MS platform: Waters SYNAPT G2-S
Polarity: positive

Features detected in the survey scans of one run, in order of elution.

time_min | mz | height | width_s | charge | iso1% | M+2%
0.71 | 138.054 | 1.4e6 | 20 | - | - | -
0.71 | 114.065 | 1.4e5 | 20 | - | - | -
0.71 | 144.101 | 2.8e4 | 20 | 1 | 6 | -
0.71 | 118.085 | 9.3e3 | 49 | - | - | -
0.71 | 212.101 | 5.2e3 | 13 | - | - | -
0.71 | 110.071 | 4.4e3 | 24 | - | - | -
0.71 | 142.947 | 3.1e3 | 17 | - | - | -
0.77 | 156.076 | 7.5e3 | 17 | - | - | -
0.77 | 152.069 | 5.6e3 | 22 | - | - | -
0.77 | 187.056 | 5.3e3 | 12 | - | - | -
0.77 | 177.101 | 3.2e3 | 12 | - | - | -
0.85 | 267.056 | 8.4e3 | 13 | - | - | -
0.85 | 368.150 | 7.8e3 | 13 | - | - | -
0.85 | 153.065 | 6.5e3 | 17 | - | - | -
0.85 | 124.075 | 5.4e3 | 17 | - | - | -
0.85 | 142.085 | 4.4e3 | 17 | - | - | -
0.85 | 187.106 | 4.0e3 | 17 | - | - | -
0.85 | 126.054 | 3.8e3 | 17 | - | - | -
0.85 | 175.086 | 3.3e3 | 13 | - | - | -
0.85 | 152.031 | 3.3e3 | 13 | - | - | -
0.85 | 130.049 | 2.9e3 | 28 | - | - | -
0.85 | 150.076 | 2.8e3 | 20 | - | - | -
0.91 | 229.153 | 1.4e5 | 25 | - | - | -
0.91 | 215.014 | 7.0e4 | 17 | - | - | -
0.91 | 236.996 | 1.5e4 | 17 | - | - | -
0.91 | 201.954 | 1.4e4 | 25 | - | - | -
0.91 | 127.038 | 1.2e4 | 15 | - | - | -
0.91 | 182.079 | 8.6e3 | 20 | - | - | -
0.91 | 393.979 | 8.1e3 | 12 | - | - | -
0.91 | 137.045 | 6.4e3 | 12 | - | - | -
0.91 | 328.953 | 4.0e3 | 12 | - | - | -
0.91 | 353.081 | 3.9e3 | 15 | - | - | -
0.91 | 415.960 | 3.2e3 | 12 | - | - | -
0.91 | 303.068 | 3.1e3 | 25 | - | - | -
0.91 | 132.986 | 3.1e3 | 20 | - | - | -
0.91 | 112.038 | 2.9e3 | 20 | - | - | -
0.99 | 193.096 | 6.4e4 | 15 | 1 | 11 | -
0.99 | 166.071 | 4.4e4 | 15 | 1 | 9 | -
0.99 | 325.050 | 1.6e4 | 15 | 1 | 13 | 4
0.99 | 220.117 | 1.0e4 | 20 | 1 | 12 | -
